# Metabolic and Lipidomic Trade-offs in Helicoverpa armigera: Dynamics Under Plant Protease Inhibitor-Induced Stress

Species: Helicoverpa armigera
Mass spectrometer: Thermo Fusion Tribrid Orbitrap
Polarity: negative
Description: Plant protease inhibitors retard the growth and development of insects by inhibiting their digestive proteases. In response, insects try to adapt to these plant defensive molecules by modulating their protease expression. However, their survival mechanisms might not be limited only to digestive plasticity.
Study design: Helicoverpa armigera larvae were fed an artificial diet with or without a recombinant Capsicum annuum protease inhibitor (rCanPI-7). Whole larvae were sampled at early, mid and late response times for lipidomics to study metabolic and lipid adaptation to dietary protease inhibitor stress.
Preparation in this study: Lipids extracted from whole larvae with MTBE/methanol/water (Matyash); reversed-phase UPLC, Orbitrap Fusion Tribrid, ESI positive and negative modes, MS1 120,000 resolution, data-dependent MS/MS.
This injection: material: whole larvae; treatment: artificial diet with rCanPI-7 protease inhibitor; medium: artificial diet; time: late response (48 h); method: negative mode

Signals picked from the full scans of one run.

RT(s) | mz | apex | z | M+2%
576 | 879.4633 | 2.1e4 | 1 | -
576 | 783.4026 | 1.7e4 | - | -
576 | 947.4511 | 1.7e4 | - | -
576 | 973.4668 | 1.5e4 | - | -
576 | 803.1975 | 1.1e4 | - | -
577 | 579.4399 | 6.8e4 | 1 | -
577 | 647.4276 | 3.9e4 | 1 | -
577 | 766.5035 | 3.4e4 | 1 | -
577 | 905.4791 | 2.1e4 | - | -
577 | 423.3095 | 1.9e4 | - | -
577 | 617.4412 | 1.9e4 | - | -
577 | 381.3377 | 1.8e4 | - | -
577 | 379.2689 | 1.8e4 | - | -
577 | 840.5019 | 1.7e4 | - | -
577 | 862.5822 | 1.3e4 | - | -
577 | 850.4861 | 1.2e4 | - | -
577 | 851.3901 | 1.2e4 | - | -
579 | 1119.7149 | 6.6e4 | 1 | -
579 | 747.5301 | 6.1e4 | 1 | -
579 | 797.4919 | 6.0e4 | 1 | -
579 | 865.4793 | 4.3e4 | 1 | -
579 | 933.4666 | 3.2e4 | - | -
579 | 537.4531 | 2.7e4 | 1 | -
579 | 643.5316 | 2.2e4 | 1 | -
579 | 663.4830 | 2.1e4 | 1 | -
579 | 299.0989 | 1.8e4 | - | -
579 | 1001.4540 | 1.6e4 | - | -
579 | 762.5665 | 1.2e4 | - | -
579 | 685.4286 | 1.1e4 | - | -
579 | 405.3376 | 1.1e4 | - | -
579 | 789.4618 | 1.0e4 | - | -
581 | 891.4952 | 9.7e4 | 1 | -
581 | 959.4823 | 4.9e4 | 1 | -
581 | 780.5194 | 4.5e4 | 1 | -
581 | 551.3749 | 4.4e4 | 1 | -
581 | 1027.4697 | 4.3e4 | 1 | -
581 | 745.4924 | 4.1e4 | - | -
581 | 778.4648 | 3.5e4 | 1 | -
581 | 1095.4570 | 3.4e4 | 1 | -
581 | 1165.7205 | 3.2e4 | 1 | -
581 | 723.5102 | 3.0e4 | 1 | -
581 | 813.4796 | 2.6e4 | 1 | -
581 | 1163.4446 | 2.3e4 | 1 | -
581 | 881.4671 | 1.8e4 | - | -
581 | 896.4689 | 1.7e4 | - | -
581 | 655.4833 | 1.3e4 | - | -
581 | 1155.6907 | 1.3e4 | - | -
581 | 405.2033 | 1.2e4 | - | -
581 | 914.4393 | 1.2e4 | - | -
583 | 547.4374 | 3.1e4 | 1 | -
583 | 828.4814 | 2.4e4 | 1 | -
583 | 651.3556 | 2.1e4 | - | -
583 | 846.4521 | 1.6e4 | - | -
583 | 1017.4418 | 1.5e4 | - | -
583 | 808.5105 | 1.3e4 | - | -
583 | 529.2813 | 1.1e4 | - | -
585 | 866.5174 | 6.4e4 | 1 | -
585 | 589.4482 | 5.9e4 | 1 | -
585 | 934.5047 | 3.7e4 | 1 | -
585 | 916.5331 | 2.9e4 | 1 | -
585 | 446.3770 | 2.8e4 | - | -
585 | 563.4688 | 2.8e4 | - | -
585 | 635.4535 | 2.7e4 | - | -
585 | 625.4248 | 2.5e4 | - | -
585 | 984.5206 | 1.6e4 | - | -
585 | 744.5264 | 1.6e4 | - | -
585 | 519.4061 | 1.6e4 | - | -
585 | 1002.4925 | 1.5e4 | - | -
585 | 1070.4794 | 1.4e4 | - | -
585 | 731.4884 | 1.3e4 | - | -
585 | 821.4079 | 1.2e4 | 1 | -
585 | 584.4898 | 1.1e4 | - | -
586 | 845.5198 | 4.0e4 | 1 | -
586 | 743.5343 | 3.9e4 | 1 | -
586 | 567.3734 | 2.9e4 | 1 | -
586 | 567.3220 | 2.8e4 | - | -
586 | 614.5009 | 2.4e4 | 1 | -
586 | 733.5750 | 2.4e4 | - | -
586 | 621.5106 | 1.8e4 | - | -
586 | 760.5137 | 1.3e4 | - | -
588 | 699.4703 | 1.0e5 | 1 | -
588 | 794.4522 | 9.4e4 | 1 | 33
588 | 862.4397 | 6.4e4 | 1 | 33
588 | 1076.4307 | 6.3e4 | 1 | -
588 | 767.4579 | 4.8e4 | 1 | -
588 | 930.4274 | 4.3e4 | 1 | -
588 | 1144.4182 | 4.0e4 | 1 | -
588 | 1189.7573 | 3.7e4 | - | -
588 | 835.4451 | 2.9e4 | 1 | -
588 | 727.5169 | 2.6e4 | 1 | -
588 | 998.4146 | 2.5e4 | - | -
588 | 1066.4020 | 2.3e4 | - | -
588 | 903.4328 | 1.9e4 | - | -
588 | 934.4386 | 1.3e4 | - | -
588 | 821.4731 | 1.2e4 | - | -
588 | 888.4430 | 1.2e4 | - | -
588 | 673.5284 | 1.1e4 | - | -
590 | 699.5438 | 3.1e4 | 1 | -
590 | 526.4478 | 2.8e4 | 1 | -
590 | 641.4410 | 1.7e4 | - | -
590 | 820.4554 | 1.4e4 | - | -
590 | 866.4520 | 1.3e4 | - | -
592 | 1020.4778 | 1.5e4 | - | -
594 | 901.5070 | 7.0e4 | 1 | 13
594 | 841.5356 | 1.8e4 | 1 | -
594 | 597.5116 | 1.1e4 | - | -
595 | 568.4588 | 6.2e4 | 1 | -
595 | 969.4946 | 2.3e4 | 1 | -
595 | 731.5205 | 1.8e4 | 1 | -
595 | 908.5065 | 1.3e4 | - | -
597 | 643.4831 | 7.3e4 | 1 | 9
597 | 637.5172 | 5.2e4 | 1 | 12
597 | 709.5062 | 3.2e4 | 1 | 30
597 | 725.5587 | 2.7e4 | 1 | -
597 | 716.5330 | 2.3e4 | 1 | -
597 | 1022.4904 | 1.0e4 | - | -
597 | 564.4727 | 1.0e4 | - | -
599 | 882.5043 | 6.1e4 | 1 | 35
599 | 824.5003 | 4.3e4 | 1 | -
599 | 842.4263 | 2.4e4 | 1 | -
599 | 777.4940 | 2.1e4 | 1 | -
599 | 824.6057 | 1.6e4 | - | -
599 | 206.1362 | 1.4e4 | - | -
599 | 954.5036 | 1.1e4 | - | -
601 | 1096.4954 | 7.7e4 | 1 | 22
601 | 950.4920 | 4.1e4 | 1 | 34
601 | 719.4892 | 2.7e4 | 1 | -
601 | 1018.4800 | 2.6e4 | 1 | -
601 | 661.4939 | 1.2e4 | - | -
601 | 976.4951 | 1.2e4 | - | -
601 | 764.5216 | 1.1e4 | - | -
602 | 741.4812 | 5.1e4 | 1 | -
602 | 1164.4830 | 4.2e4 | 1 | 26
602 | 660.4619 | 3.8e4 | - | -
602 | 991.4848 | 3.2e4 | 1 | 18
602 | 653.5010 | 2.2e4 | 1 | -
602 | 1086.4672 | 1.7e4 | 1 | 41
602 | 809.4690 | 1.6e4 | 1 | -
602 | 845.4815 | 1.6e4 | 1 | -
602 | 766.4651 | 1.5e4 | - | -
602 | 777.4704 | 1.5e4 | - | -
602 | 1059.4726 | 1.4e4 | 1 | -
602 | 783.5636 | 1.4e4 | - | -
602 | 652.4571 | 1.3e4 | - | -
602 | 1037.4820 | 1.2e4 | 1 | -
602 | 913.4687 | 1.2e4 | - | -
602 | 1154.4538 | 1.0e4 | - | -
604 | 698.4776 | 1.1e5 | 1 | 10
604 | 724.4933 | 5.7e4 | 1 | -
604 | 687.4447 | 2.9e4 | 1 | -
604 | 1019.5102 | 1.4e4 | - | -
606 | 619.4573 | 8.0e4 | 1 | -
606 | 679.5165 | 6.5e4 | 1 | -
606 | 695.4663 | 6.4e4 | 1 | 12
606 | 749.5458 | 3.8e4 | 1 | -
606 | 951.5227 | 3.4e4 | 1 | -
606 | 675.5328 | 3.3e4 | 1 | -
606 | 846.5880 | 2.8e4 | 1 | -
606 | 669.4515 | 2.3e4 | 1 | -
606 | 820.5727 | 2.2e4 | 1 | -
606 | 431.3535 | 1.6e4 | - | -
606 | 792.4808 | 1.6e4 | - | -
606 | 755.4317 | 1.3e4 | - | -
608 | 881.4785 | 6.1e4 | 1 | 17
608 | 915.6003 | 4.7e4 | 1 | 24
608 | 633.4993 | 4.5e4 | 1 | -
608 | 754.4651 | 3.9e4 | 1 | -
608 | 889.5303 | 2.6e4 | 1 | -
608 | 597.3837 | 2.0e4 | - | -
608 | 669.4871 | 1.3e4 | - | -
608 | 969.6104 | 1.3e4 | 1 | -
608 | 1169.4711 | 1.1e4 | - | -
608 | 871.4498 | 1.0e4 | - | -
610 | 897.5210 | 8.5e4 | 1 | 13
610 | 758.4998 | 5.0e4 | 1 | -
610 | 961.6057 | 4.3e4 | 1 | 21
610 | 742.5040 | 4.1e4 | 1 | -
610 | 949.4660 | 3.4e4 | 1 | -
610 | 1063.4977 | 3.0e4 | 1 | -
610 | 880.5332 | 2.3e4 | 1 | -
610 | 1033.4962 | 2.3e4 | 1 | -
610 | 811.5144 | 2.1e4 | - | -
610 | 1017.4538 | 1.8e4 | 1 | -
610 | 900.5619 | 1.7e4 | 1 | -
610 | 819.5055 | 1.7e4 | 1 | -
610 | 703.4311 | 1.4e4 | - | -
610 | 528.4642 | 1.3e4 | - | -
610 | 887.4922 | 1.1e4 | - | -
610 | 662.4633 | 1.0e4 | - | -
611 | 713.4600 | 1.0e5 | 1 | 9
611 | 781.4473 | 4.8e4 | 1 | -
611 | 995.5101 | 4.6e4 | 1 | -
611 | 965.5084 | 4.4e4 | 1 | -
611 | 839.5067 | 3.2e4 | 1 | -
611 | 849.4352 | 3.0e4 | 1 | -
611 | 757.5377 | 2.8e4 | - | -
611 | 751.5167 | 2.7e4 | 1 | 43
611 | 635.4432 | 2.4e4 | 1 | -
611 | 306.9194 | 2.3e4 | - | -
611 | 822.4531 | 1.9e4 | 1 | -
611 | 1131.4852 | 1.8e4 | 1 | -
611 | 667.4718 | 1.7e4 | 1 | -
611 | 917.4228 | 1.5e4 | - | -
611 | 709.5753 | 1.5e4 | - | -
611 | 907.4945 | 1.4e4 | - | -
611 | 985.4098 | 1.4e4 | - | -
611 | 948.5213 | 1.4e4 | 1 | -
611 | 803.4629 | 1.2e4 | - | -
611 | 701.5212 | 1.1e4 | - | -
613 | 826.5300 | 6.5e4 | 1 | -
613 | 756.5200 | 4.7e4 | - | -
613 | 598.5055 | 2.5e4 | 1 | -
613 | 510.8818 | 2.0e4 | - | -
613 | 894.5165 | 1.7e4 | - | -
613 | 1101.4834 | 1.6e4 | - | -
613 | 750.5094 | 1.5e4 | - | -
613 | 870.5513 | 1.4e4 | - | -
613 | 238.9318 | 1.2e4 | - | -
613 | 890.4395 | 1.1e4 | - | -
615 | 384.9357 | 1.1e5 | - | -
615 | 452.9232 | 9.9e4 | 1 | -
615 | 720.4991 | 8.7e4 | 1 | -
615 | 520.9107 | 7.3e4 | 1 | -
615 | 588.8983 | 4.5e4 | - | -
615 | 742.5429 | 3.7e4 | - | -
615 | 768.5195 | 3.6e4 | 1 | -
615 | 645.4539 | 2.8e4 | 1 | -
615 | 442.8944 | 2.5e4 | - | -
615 | 374.9068 | 2.4e4 | - | -
615 | 854.5181 | 2.4e4 | - | -
615 | 699.5091 | 2.3e4 | 1 | -
615 | 656.8860 | 2.2e4 | - | -
615 | 594.4734 | 2.0e4 | 1 | -
615 | 840.5402 | 1.5e4 | - | -
615 | 553.4848 | 1.2e4 | - | -
615 | 791.4772 | 1.0e4 | - | -
617 | 910.5051 | 7.4e4 | 1 | -
617 | 782.5352 | 5.5e4 | 1 | -
617 | 978.4924 | 4.0e4 | 1 | -
617 | 525.4533 | 2.1e4 | - | -
617 | 852.5022 | 2.1e4 | - | -
617 | 789.5396 | 2.0e4 | - | -
617 | 788.4859 | 1.2e4 | - | -
619 | 721.5524 | 9.7e4 | 1 | 13
619 | 936.5214 | 7.4e4 | 1 | -
619 | 582.4749 | 6.5e4 | - | -
619 | 542.4356 | 4.4e4 | - | -
619 | 787.5625 | 4.2e4 | 1 | -
619 | 916.4560 | 3.8e4 | 1 | -
619 | 793.4735 | 3.4e4 | - | -
619 | 623.4912 | 2.7e4 | - | -
619 | 984.4431 | 2.2e4 | - | -
619 | 861.4613 | 1.9e4 | - | -
619 | 877.2170 | 1.6e4 | 1 | 61
619 | 614.5014 | 1.5e4 | - | -
619 | 1052.4308 | 1.4e4 | - | -
619 | 784.5581 | 1.4e4 | - | -
619 | 810.5292 | 1.3e4 | - | -
619 | 603.5011 | 1.1e4 | - | -
620 | 725.4866 | 9.7e4 | 1 | -
620 | 613.4615 | 9.6e4 | 1 | 30
620 | 570.4751 | 8.2e4 | 1 | -
620 | 1010.4593 | 4.9e4 | 1 | -
620 | 540.4644 | 4.1e4 | - | -
620 | 770.4534 | 2.8e4 | - | -
620 | 722.5154 | 2.3e4 | - | -
620 | 473.4221 | 2.2e4 | - | -
620 | 587.4456 | 1.6e4 | - | -
620 | 735.5927 | 1.6e4 | - | -
620 | 681.5347 | 1.1e4 | - | -
622 | 796.4689 | 7.0e4 | 1 | -
624 | 739.4720 | 1.1e5 | 1 | -
624 | 565.4854 | 4.0e4 | - | -
624 | 822.4732 | 3.1e4 | - | -
624 | 583.4782 | 2.0e4 | - | -
626 | 850.5617 | 9.2e4 | 1 | -
626 | 687.5107 | 6.4e4 | 1 | 19
626 | 712.4530 | 3.5e4 | - | -
626 | 712.5425 | 1.6e4 | - | -
626 | 501.3961 | 1.1e4 | - | -
627 | 743.5509 | 1.7e4 | - | -
629 | 826.6247 | 8.5e4 | - | -
629 | 206.8902 | 3.5e4 | - | -
629 | 595.4598 | 2.6e4 | 1 | -
629 | 206.8932 | 1.7e4 | - | -
629 | 833.6444 | 1.7e4 | - | -
629 | 762.5295 | 1.6e4 | - | -
629 | 491.3604 | 1.3e4 | - | -
629 | 810.5679 | 1.3e4 | - | -
631 | 827.5032 | 5.2e4 | 1 | -
631 | 819.5573 | 3.4e4 | - | -
631 | 732.5883 | 1.7e4 | - | -
631 | 744.5110 | 1.5e4 | - | -
631 | 566.4891 | 1.5e4 | - | -
631 | 825.5671 | 1.4e4 | - | -
631 | 715.5663 | 1.4e4 | - | -
633 | 766.5410 | 4.8e4 | - | -
633 | 621.4756 | 4.7e4 | 1 | -
633 | 833.6712 | 4.0e4 | 1 | -
633 | 685.4848 | 3.3e4 | - | -
633 | 206.6447 | 2.3e4 | - | -
633 | 856.5725 | 1.5e4 | - | -
633 | 759.5195 | 1.4e4 | - | -
633 | 940.5386 | 1.3e4 | 1 | -
633 | 886.5542 | 1.2e4 | - | -
633 | 207.1402 | 1.1e4 | - | -
635 | 206.7673 | 4.5e4 | - | -
635 | 826.6791 | 1.6e4 | - | -
635 | 827.4640 | 1.2e4 | - | -
635 | 870.5908 | 1.1e4 | - | -
635 | 367.3589 | 1.0e4 | - | -
636 | 711.5003 | 5.8e4 | - | -
636 | 748.5598 | 5.7e4 | - | -
636 | 827.4903 | 2.5e4 | - | -
636 | 826.4710 | 2.0e4 | - | -
636 | 894.4987 | 1.3e4 | - | -
636 | 624.4949 | 1.1e4 | - | -
638 | 1173.7648 | 7.3e4 | 1 | -
638 | 772.5596 | 6.6e4 | 1 | 11
638 | 727.5152 | 6.5e4 | - | -
638 | 206.6419 | 6.1e4 | - | -
638 | 845.5549 | 2.9e4 | - | -
638 | 559.4747 | 1.9e4 | - | -
638 | 767.5442 | 1.8e4 | - | -
638 | 647.5168 | 1.7e4 | 1 | -
638 | 617.4805 | 1.6e4 | 1 | -
638 | 868.5723 | 1.1e4 | 1 | -
640 | 671.4682 | 5.8e4 | 1 | -
640 | 956.5186 | 1.9e4 | - | -
640 | 662.4794 | 1.2e4 | 1 | -
640 | 882.5293 | 1.0e4 | - | -
642 | 929.5400 | 1.0e5 | - | -
642 | 910.5235 | 2.9e4 | 1 | -
642 | 826.6529 | 2.7e4 | - | -
642 | 735.5269 | 2.3e4 | 1 | 39
642 | 887.5200 | 1.3e4 | - | -
642 | 902.5802 | 1.3e4 | 1 | -
642 | 826.4565 | 1.2e4 | - | -
642 | 894.5934 | 1.0e4 | - | -
643 | 659.5422 | 1.3e4 | - | -
645 | 884.5206 | 6.1e4 | 1 | 33
645 | 843.5497 | 5.0e4 | 1 | -
645 | 881.5286 | 2.5e4 | - | -
645 | 659.5486 | 2.4e4 | 1 | -
645 | 778.5164 | 1.2e4 | - | -
647 | 771.5684 | 5.3e4 | - | -
647 | 856.5337 | 5.2e4 | 1 | 16
647 | 697.4840 | 5.1e4 | 1 | -
647 | 891.5478 | 1.6e4 | 1 | -
647 | 846.5561 | 1.4e4 | - | -
647 | 937.5246 | 1.2e4 | - | -
647 | 1020.4985 | 1.1e4 | 1 | -
647 | 717.4727 | 1.1e4 | - | -
649 | 584.4912 | 1.1e5 | 1 | -
649 | 544.4518 | 1.1e5 | 1 | 29
649 | 1030.5255 | 8.9e4 | 1 | 16
649 | 689.5260 | 6.6e4 | 1 | -
649 | 696.4993 | 5.9e4 | 1 | -
649 | 930.5430 | 5.7e4 | 1 | -
649 | 795.4894 | 5.4e4 | 1 | -
649 | 664.4785 | 5.0e4 | 1 | -
649 | 571.4721 | 4.3e4 | 1 | -
649 | 756.4816 | 3.6e4 | 1 | -
649 | 647.4899 | 3.3e4 | 1 | -
649 | 1098.5128 | 3.2e4 | 1 | -
649 | 794.4978 | 3.2e4 | - | -
649 | 769.5136 | 3.2e4 | - | -
649 | 952.5092 | 2.7e4 | 1 | -
649 | 942.4732 | 2.7e4 | 1 | -
649 | 640.5173 | 2.6e4 | - | -
649 | 863.4768 | 2.4e4 | - | -
649 | 815.5108 | 2.4e4 | 1 | -
649 | 659.4826 | 2.2e4 | - | -
649 | 668.4581 | 2.1e4 | 1 | -
649 | 316.9485 | 1.9e4 | - | -
649 | 361.1641 | 1.7e4 | - | -
649 | 377.2737 | 1.7e4 | - | -
649 | 616.5174 | 1.5e4 | - | -
649 | 623.5277 | 1.5e4 | - | -
649 | 848.4710 | 1.4e4 | 1 | -
649 | 844.6673 | 1.2e4 | - | -
649 | 1166.5013 | 1.1e4 | - | -
649 | 889.7166 | 1.1e4 | - | -
649 | 593.4917 | 1.0e4 | - | -
649 | 388.1188 | 1.0e4 | - | -
651 | 852.5780 | 7.8e4 | 1 | 16
651 | 790.5015 | 5.4e4 | 1 | -
651 | 882.5504 | 4.0e4 | - | -
651 | 849.5522 | 3.3e4 | - | -
651 | 622.5065 | 2.9e4 | - | -
651 | 613.4811 | 2.9e4 | 1 | 88
651 | 735.5679 | 2.4e4 | 1 | -
651 | 760.5162 | 2.2e4 | 1 | -
651 | 997.5272 | 2.1e4 | - | -
651 | 556.4519 | 1.8e4 | - | -
651 | 762.5765 | 1.5e4 | - | -
651 | 842.5557 | 1.1e4 | - | -
651 | 574.4626 | 1.1e4 | - | -
652 | 772.4680 | 6.4e4 | 1 | 34
652 | 918.4726 | 6.2e4 | - | -
